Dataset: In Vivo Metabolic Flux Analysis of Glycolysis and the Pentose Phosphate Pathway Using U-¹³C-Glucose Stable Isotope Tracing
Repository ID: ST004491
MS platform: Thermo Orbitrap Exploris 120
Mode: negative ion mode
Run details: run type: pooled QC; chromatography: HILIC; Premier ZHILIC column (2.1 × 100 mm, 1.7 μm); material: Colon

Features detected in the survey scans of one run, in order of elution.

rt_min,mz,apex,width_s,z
2.60,318.0286,2.8e5,3,1
2.60,330.1045,9.5e4,2,1
2.60,215.0537,8.5e4,3,-
2.60,215.0412,7.8e4,2,-
2.60,275.0623,6.3e4,2,-
2.60,343.0496,6.3e4,3,1
2.60,167.8344,4.9e4,5,-
2.60,234.0105,4.8e4,11,1
2.60,206.9916,4.4e4,4,-
2.60,181.9188,4.2e4,5,-
2.60,171.8853,3.8e4,5,-
2.60,283.0157,3.6e4,3,-
2.60,275.0207,2.9e4,3,-
2.60,249.9884,2.8e4,5,-
2.60,373.0603,1.8e5,4,1
2.60,249.0787,1.4e5,2,-
2.60,237.0021,1.1e5,4,-
2.60,330.1172,9.6e4,3,-
2.60,305.0730,9.2e4,2,-
2.60,373.0472,8.7e4,4,1
2.60,389.0353,7.0e4,4,-
2.60,303.0809,5.7e4,3,-
2.60,174.9548,5.0e4,4,-
2.60,238.9994,4.3e4,4,-
2.60,346.0904,2.8e4,2,-
2.61,200.0612,2.8e5,3,1
2.61,173.9626,2.3e5,5,-
2.61,173.9895,1.2e5,8,-
2.61,309.1191,6.1e4,4,-
2.61,316.1207,6.1e4,3,-
2.61,289.0370,5.1e4,4,-
2.61,244.9678,4.7e4,4,-
2.61,233.9581,4.3e4,4,-
2.61,225.9574,4.1e4,4,-
2.61,248.0823,3.9e4,3,-
2.61,232.9601,3.4e4,4,-
2.61,156.9521,3.0e4,4,-
2.61,294.8812,2.9e4,7,-
2.61,174.9623,2.8e4,4,-
2.62,307.0347,2.5e5,3,1
2.62,155.9520,2.5e5,4,1
2.62,277.0241,1.9e5,5,-
2.62,264.0211,1.3e5,4,1
2.62,174.0020,1.1e5,8,-
2.62,203.0870,1.1e5,5,-
2.62,222.0111,8.1e4,2,-
2.62,298.9896,7.1e4,2,-
2.62,199.9783,5.5e4,4,-
2.62,191.0384,3.0e4,3,-
2.62,241.9736,3.0e4,4,-
2.62,214.9458,2.9e4,3,-
2.62,263.0591,2.8e4,2,-
2.63,270.9754,2.5e5,4,-
2.63,217.0120,2.1e5,4,1
2.63,199.0098,9.3e4,5,1
2.63,192.9980,9.0e4,5,-
2.63,331.0793,5.1e4,3,-
2.63,333.0778,2.7e4,3,-
2.63,217.0344,1.3e5,4,-
2.63,235.0450,9.2e4,4,-
2.63,219.0328,7.6e4,4,-
2.63,269.9791,6.9e4,4,-
2.63,295.1035,5.5e4,3,-
2.63,190.0722,3.8e4,3,-
2.63,216.0381,3.7e4,4,-
2.63,385.1352,2.9e4,2,-
2.63,192.0017,2.9e4,4,-
2.63,381.0485,2.7e4,4,-
2.64,347.0253,8.1e4,3,1
2.64,195.0445,5.9e4,2,-
2.64,295.0117,4.4e4,3,-
2.64,220.0826,3.9e4,6,-
2.64,216.0513,2.9e4,3,-
2.65,284.0541,5.0e4,3,-
2.65,190.0356,4.8e4,5,-
2.65,310.1142,4.7e4,4,-
2.65,169.0618,4.5e4,2,-
2.65,272.9437,4.1e4,4,-
2.65,187.0719,2.7e4,5,-
2.65,228.0094,2.7e4,6,-
2.66,247.0136,1.4e5,13,-
2.66,270.9460,4.9e4,3,-
2.66,187.1088,3.9e4,4,-
2.66,166.0180,3.5e4,3,-
2.66,281.1396,2.8e4,3,-
2.68,247.0460,1.8e5,2,1
2.68,172.9468,5.0e4,6,-
2.68,399.1507,3.3e4,6,-
2.68,231.0360,2.7e5,11,1
2.68,223.0393,2.6e5,3,1
2.68,345.0957,2.4e5,3,1
2.68,205.9631,7.9e4,13,-
2.68,270.0834,5.2e4,4,1
2.68,330.1046,4.3e4,4,1
2.68,320.1157,4.3e4,3,-
2.68,229.1446,4.0e4,4,-
2.68,312.1301,3.4e4,3,-
2.68,168.9993,2.6e4,10,-
2.69,184.0102,8.1e4,10,1
2.69,204.9652,6.6e4,14,-
2.69,285.0939,4.7e4,3,-
2.69,157.0619,4.6e4,4,-
2.69,372.1147,4.6e4,2,-
2.69,201.0158,3.2e4,6,-
2.70,313.0392,6.1e4,12,-
2.70,184.0728,3.4e4,3,-
2.70,347.9746,3.3e4,6,-
2.71,343.0372,1.8e5,7,1
2.71,313.0266,1.6e5,6,1
2.71,379.0038,8.6e4,7,1
2.71,253.0180,7.2e4,7,-
2.71,329.0040,4.4e4,7,1
2.71,346.9769,3.4e4,7,-
2.72,163.8404,1.1e5,7,-
2.72,209.9692,7.1e4,3,-
2.72,190.8593,6.1e4,7,-
2.72,209.9491,5.6e4,5,1
2.72,160.9354,4.9e4,18,-
2.72,236.9921,4.6e4,8,1
2.72,171.8853,4.1e4,7,-
2.72,167.8344,3.6e4,6,-
2.72,243.8994,3.2e4,6,-
2.72,336.9935,3.1e4,7,-
2.72,288.9823,2.9e4,6,1
2.72,335.0211,2.8e4,8,1
2.73,170.8333,2.4e5,10,1
2.73,168.8363,1.5e5,11,-
2.73,165.8374,1.0e5,7,-
2.73,241.0466,9.2e4,3,1
2.73,254.9485,5.1e4,9,-
2.73,345.2282,4.7e4,4,1
2.73,192.8563,4.2e4,6,-
2.73,177.9031,3.9e4,9,-
2.73,159.0150,3.7e4,11,-
2.73,197.8523,3.5e4,8,-
2.73,206.9819,3.1e4,3,-
2.73,174.8288,6.4e4,10,-
2.73,191.9839,5.0e4,17,-
2.74,185.0307,1.0e5,3,-
2.74,245.0434,3.6e4,6,-
2.74,201.0573,2.9e4,3,-
2.74,215.0538,2.8e4,3,-
2.75,309.1126,1.3e5,3,-
2.75,282.0289,1.2e5,3,-
2.75,209.0667,4.2e4,8,-
2.77,283.0286,1.2e5,10,1
2.77,176.9811,9.8e4,13,1
2.77,204.0000,7.3e4,11,-
2.77,215.0328,5.4e4,7,-
2.77,193.0718,3.3e4,3,-
2.77,179.9556,3.0e4,12,-
2.78,187.1088,4.1e4,4,-
2.78,195.8552,2.7e4,10,-
2.79,359.0143,7.5e4,9,-
2.80,160.0616,1.1e5,3,-
2.80,253.0930,4.3e4,3,-
2.80,245.0390,3.0e4,2,-
2.80,284.0905,4.4e4,4,-
2.80,157.0982,3.2e4,4,-
2.81,235.0394,3.0e4,3,-
2.82,182.0130,5.0e4,3,-
2.83,288.0940,2.9e4,4,1
2.84,224.9621,1.7e5,3,-
2.84,199.0377,1.3e5,3,-
2.84,315.1412,7.8e4,3,1
2.84,255.1325,7.5e4,4,1
2.84,234.0389,7.3e4,5,-
2.84,268.8555,7.0e4,3,-
2.84,340.0865,6.9e4,5,1
2.84,232.0126,6.7e4,5,-
2.84,289.0700,5.2e4,6,-
2.84,270.8522,5.0e4,3,-
2.84,174.0303,4.2e4,6,-
2.84,261.0577,4.2e4,5,1
2.84,192.9551,3.9e4,5,-
2.84,233.0102,3.6e4,5,-
2.84,236.0362,3.3e4,5,-
2.84,228.0852,3.3e4,5,-
2.84,271.1066,2.9e4,4,-
2.84,397.1442,2.8e4,3,-
2.84,251.0210,2.6e4,5,-
2.85,198.0748,2.6e5,4,1
2.85,274.0609,1.9e5,4,1
2.85,253.0595,1.8e5,2,-
2.85,226.0487,1.2e5,2,-
2.85,293.0314,7.9e4,5,-
2.85,350.0893,7.8e4,4,-
2.85,244.9426,7.0e4,5,-
2.85,246.9396,4.3e4,5,-
2.85,222.9530,4.2e4,30,-
2.85,208.9660,4.0e4,5,-
2.85,349.0914,3.6e4,3,-
2.85,326.0447,3.6e4,4,-
2.85,214.0487,3.1e4,4,-
2.86,201.0489,5.0e4,5,-
2.86,225.9277,3.6e4,29,-
2.86,292.0337,3.6e4,5,-
2.86,236.0045,3.3e4,17,-
2.86,356.0629,3.1e4,5,-
2.86,268.9869,2.9e4,5,-
2.88,347.0255,1.1e5,3,1
2.88,175.0248,1.1e5,4,1
2.89,227.1289,3.6e4,4,-
2.90,170.9969,5.9e4,3,-
2.90,185.0430,3.2e4,3,-
2.91,283.0783,1.3e5,3,1
2.92,152.0024,4.7e4,3,-
2.93,160.0408,8.1e4,3,-
2.93,272.0543,7.6e4,5,1
2.93,236.0776,6.7e4,5,1
2.93,209.0238,4.9e4,2,-
2.93,299.0732,4.7e4,5,-
2.93,228.0278,3.3e4,2,-
2.93,188.0354,2.9e4,3,-
2.94,172.9580,2.5e5,25,-
2.94,196.9943,1.4e5,14,-
2.94,232.9247,1.2e5,2,-
2.94,161.9136,1.1e5,3,-
2.94,211.0282,1.1e5,2,-
2.94,191.0197,9.8e4,3,-
2.94,253.0500,8.3e4,2,-
2.94,178.9838,4.1e4,24,-
2.94,256.9611,3.5e4,2,-
2.94,155.9470,3.3e4,21,-
2.94,326.0049,2.7e4,3,-
2.94,292.8914,2.7e4,2,-
2.95,314.0186,9.1e4,4,1
2.95,274.0180,6.8e4,3,-
2.95,210.9313,4.0e4,6,-
2.96,288.9657,2.0e5,3,1
2.96,170.8333,9.9e4,4,-
2.96,271.9632,7.0e4,3,-
2.96,172.8302,6.3e4,4,-
2.96,168.8362,6.0e4,5,-
2.96,270.9551,4.8e4,3,-
2.96,359.0145,4.0e4,5,1
2.96,288.8988,2.7e4,4,-
2.96,238.9688,2.7e4,33,-
2.98,170.0459,4.9e4,5,-
2.99,367.0993,6.3e4,5,1
2.99,197.0125,4.0e4,4,-
3.00,290.0180,4.2e4,5,-
3.00,256.0677,3.0e5,4,1
3.00,242.9269,1.1e5,4,-
3.00,288.1201,7.7e4,4,1
3.00,244.9240,7.1e4,5,-
3.00,232.0233,6.3e4,4,1
3.00,285.0392,5.2e4,3,-
3.00,338.0709,4.1e4,4,1
3.00,321.0157,3.2e4,3,-
3.00,206.9503,3.1e4,5,-
3.00,255.0754,2.9e4,3,-
3.00,212.0331,2.7e4,4,-
3.01,196.0591,2.8e5,4,1
3.01,272.0454,1.7e5,4,1
3.01,346.0578,1.0e5,3,-
3.01,322.0135,9.0e4,3,-
3.01,311.1100,6.4e4,3,1
3.01,229.9969,5.7e4,4,-
3.01,254.0153,5.6e4,31,-
3.01,345.0601,4.6e4,3,-
3.01,172.0147,4.5e4,4,-
3.01,199.0337,4.0e4,4,-
3.01,251.1014,3.7e4,3,-
3.01,248.0008,3.5e4,4,-
3.01,324.0104,3.4e4,3,-
3.01,354.0482,2.9e4,4,-
3.01,259.0422,2.9e4,4,-
3.01,249.0053,2.8e4,4,-
3.02,217.0830,1.5e5,3,1
3.02,291.0157,6.4e4,4,-
3.02,187.0725,5.9e4,3,-
3.02,345.1779,3.2e4,3,-
3.02,266.9714,3.1e4,5,-
3.04,165.0340,2.3e5,4,1
3.06,274.0178,3.0e4,3,-
3.07,218.0225,2.6e5,4,1
3.07,383.1224,2.1e5,3,1
3.07,238.0253,2.1e5,4,1
3.07,300.0258,1.3e5,5,1
3.07,399.0963,8.3e4,3,-
3.07,322.0784,7.7e4,4,1
3.07,253.9993,6.7e4,4,1
3.07,338.0560,6.1e4,4,1
3.07,231.0235,5.2e4,3,-
3.07,281.0182,4.6e4,4,-
3.07,275.9811,4.0e4,5,-
3.07,344.0603,3.9e4,4,-
3.07,360.0346,3.4e4,4,1
3.07,168.9106,2.9e4,16,-
3.07,308.9376,2.9e4,4,-
3.07,201.0134,2.8e4,4,-
3.08,284.0517,1.7e5,5,1
3.08,302.0730,1.3e5,8,1
3.08,278.0437,6.9e4,4,1
3.08,215.1038,4.5e4,3,-
3.08,260.0073,4.5e4,5,-
3.08,195.9293,4.4e4,11,-
3.08,357.0262,3.2e4,4,-
3.08,382.0284,3.0e4,5,-
3.12,215.1289,4.2e4,5,-
3.13,190.9860,3.4e4,34,-
3.15,290.9450,1.2e5,21,1
3.15,219.9776,5.2e4,28,-
3.15,174.9925,5.1e4,17,-
3.15,223.0201,4.9e4,6,-
3.15,349.0806,3.3e4,3,-
3.15,305.0231,2.9e4,5,-
3.16,299.0062,5.9e4,10,-
3.18,211.9292,5.7e4,11,-
3.18,163.0613,4.9e4,8,-
3.19,192.9591,8.3e4,6,-
3.19,194.9556,2.7e4,7,-
3.20,261.8924,7.6e4,3,-
3.20,171.8849,2.8e4,2,-
3.20,190.8592,2.6e5,2,-
3.20,192.8564,1.9e5,2,-
3.20,177.9030,1.9e5,3,-
3.20,216.8804,8.5e4,2,-
3.20,171.8890,7.4e4,2,-
3.20,173.8857,4.9e4,4,-
3.20,179.9554,2.9e4,4,-
3.21,193.8542,2.2e5,2,-
3.21,208.9858,2.1e5,4,-
3.21,258.1095,1.9e5,2,-
3.21,174.8288,1.8e5,3,-
3.21,270.7979,1.2e5,3,-
3.21,186.9246,1.1e5,2,-
3.21,212.8394,1.1e5,3,-
3.21,236.1053,1.1e5,4,-
3.21,258.8372,9.7e4,11,-
3.21,201.8020,8.8e4,4,-
3.21,252.8382,8.7e4,1,-
3.21,255.8370,8.6e4,1,-
3.21,256.8359,8.5e4,1,-
3.21,269.1393,8.4e4,3,-
3.21,254.8360,7.6e4,3,-
3.21,210.9828,7.4e4,2,-
3.21,283.1411,7.1e4,2,-
3.21,264.7810,6.7e4,2,-
3.21,154.8687,6.2e4,3,-
3.21,176.8260,6.1e4,3,-
3.21,157.8628,5.7e4,3,-
3.21,257.8368,5.6e4,3,-
3.21,174.8394,5.5e4,3,-
3.21,187.8848,5.4e4,4,-
3.21,275.9956,5.2e4,2,-
3.21,193.8152,5.1e4,4,-
3.21,265.0375,4.7e4,4,-
3.21,156.8657,4.5e4,5,-
3.21,221.9582,4.0e4,3,-
3.21,302.7460,3.8e4,4,-
3.21,248.9769,3.6e4,2,-
3.21,298.7516,3.3e4,4,-
3.21,206.9744,3.1e4,2,-
3.21,228.0094,3.0e4,4,-
3.21,260.8395,2.9e4,11,-
3.21,189.0405,2.7e4,1,-
3.22,202.8031,2.2e5,3,-
3.22,210.8422,2.1e5,3,-
3.22,255.8221,2.0e5,4,-
3.22,268.8009,1.9e5,3,-
3.22,257.8192,1.9e5,4,-
3.22,208.8452,1.7e5,3,-
3.22,245.0432,1.6e5,4,-
3.22,150.8867,1.5e5,3,-
3.22,209.0666,1.5e5,4,-
3.22,152.8836,1.5e5,3,-
3.22,266.8038,1.4e5,3,-
3.22,284.7748,1.2e5,3,-
3.22,262.7840,8.4e4,2,-
3.22,224.8192,8.1e4,3,-
3.22,286.7719,8.0e4,3,-
3.22,233.7999,7.1e4,3,-
3.22,228.8036,6.9e4,4,-
3.22,259.8160,6.9e4,3,-
3.22,282.7777,6.9e4,3,-
3.22,247.0403,6.8e4,3,-
3.22,300.7489,6.1e4,3,-
3.22,352.8747,6.1e4,3,-
3.22,348.8768,5.9e4,3,-
3.22,350.8749,5.9e4,3,-
3.22,272.7951,5.8e4,2,-
3.22,315.1563,5.8e4,2,-
3.22,260.7870,5.7e4,3,-
3.22,228.8133,5.6e4,3,-
3.22,154.8809,5.6e4,3,-
3.22,273.8827,5.4e4,3,-
3.22,272.9086,5.0e4,3,-
3.22,213.8798,4.5e4,3,-
3.22,235.7996,4.4e4,3,-
3.22,307.8866,4.3e4,2,-
3.22,252.0182,4.1e4,3,-
3.22,173.0567,4.1e4,2,-
3.22,280.7844,3.9e4,2,-
3.22,277.0673,3.8e4,2,-
3.22,297.7816,3.8e4,2,-
3.22,304.9789,3.8e4,5,-
3.22,240.7929,3.6e4,4,-
3.22,188.0927,3.6e4,4,-
